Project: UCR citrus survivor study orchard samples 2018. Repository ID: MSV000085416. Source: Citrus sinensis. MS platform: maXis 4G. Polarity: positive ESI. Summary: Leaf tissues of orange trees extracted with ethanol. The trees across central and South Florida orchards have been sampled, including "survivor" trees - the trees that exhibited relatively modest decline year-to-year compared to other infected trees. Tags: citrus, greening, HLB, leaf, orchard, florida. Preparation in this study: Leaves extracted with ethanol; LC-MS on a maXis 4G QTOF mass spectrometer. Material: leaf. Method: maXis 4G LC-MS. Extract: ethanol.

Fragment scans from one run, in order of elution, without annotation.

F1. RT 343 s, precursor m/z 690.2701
strong (>30%): 259.092 395.111 437.195 472.173 647.265
medium (5-30%): 121.098 291.111 318.259 381.091 396.113 427.357 444.182 457.156 498.189 544.228 573.244 646.267 687.269

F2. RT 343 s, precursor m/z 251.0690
strong (>30%): 195.068 251.067
medium (5-30%): 115.053 133.103 134.057 137.023 182.040 190.059 191.140 201.163 209.020 211.027 220.112 226.035 235.165
weak (<5%): 119.086

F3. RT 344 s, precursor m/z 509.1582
strong (>30%): 251.070 281.078
medium (5-30%): 252.075 269.089 282.080 299.090
weak (<5%): 122.111 163.032 201.176 259.088 269.128 279.082 284.086 287.099 386.115 437.655 506.333 507.293

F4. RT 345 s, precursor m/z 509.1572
strong (>30%): 251.067 281.079
medium (5-30%): 165.093 252.069 265.085 269.078 282.083 283.079 299.095
weak (<5%): 163.112 209.117 337.678 398.728 456.255 462.326 506.326 506.717 507.228

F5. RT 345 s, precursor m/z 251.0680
strong (>30%): 251.068
medium (5-30%): 85.031 105.070 107.082 111.044 123.043 138.095 163.029 170.963 175.116 179.123 182.045 195.066 206.957 230.055 236.093 241.049 249.074

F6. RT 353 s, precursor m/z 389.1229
strong (>30%): 389.123
medium (5-30%): 313.067 316.058 327.158 328.097 331.080 332.084 341.067 349.142 356.089 357.092 359.074 360.083 373.092 374.101
weak (<5%): 298.080 314.076 326.078

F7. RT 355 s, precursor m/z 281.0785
strong (>30%): 281.082
medium (5-30%): 145.059 173.022 174.027 215.019 219.004 226.084 231.030 234.027 234.220 243.032 244.048 247.038 250.136 253.046 258.059 259.145 263.133

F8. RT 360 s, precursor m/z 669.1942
strong (>30%): 411.105
medium (5-30%): 381.059 412.110 437.193 438.201 601.225
weak (<5%): 345.233 413.109 429.117 439.199 466.193 602.243 603.234

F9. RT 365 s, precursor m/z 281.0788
strong (>30%): 281.082
medium (5-30%): 142.062 145.977 163.182 182.054 202.056 216.098 221.153 228.089 229.046 237.138 242.092 252.098 258.084 261.105 261.144 268.065 271.102

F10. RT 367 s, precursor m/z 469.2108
strong (>30%): 222.093 229.085 469.209
medium (5-30%): 121.096 145.106 177.098 223.099 226.739 230.084 243.108 310.119 338.108 340.246 342.166 354.123 358.162 438.736 467.270

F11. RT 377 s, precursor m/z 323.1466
strong (>30%): 281.077 323.147
medium (5-30%): 211.075 239.067 241.054 255.065 271.095 282.083 285.109 299.086 321.200
weak (<5%): 183.082 213.052 213.089 227.074 255.102 295.134 307.089

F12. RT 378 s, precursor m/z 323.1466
strong (>30%): 281.077 323.146
medium (5-30%): 183.079 239.069 241.051 271.099 282.081 297.112 299.088 321.205
weak (<5%): 125.983 155.084 211.076 235.076 255.069 285.114 290.075 300.098
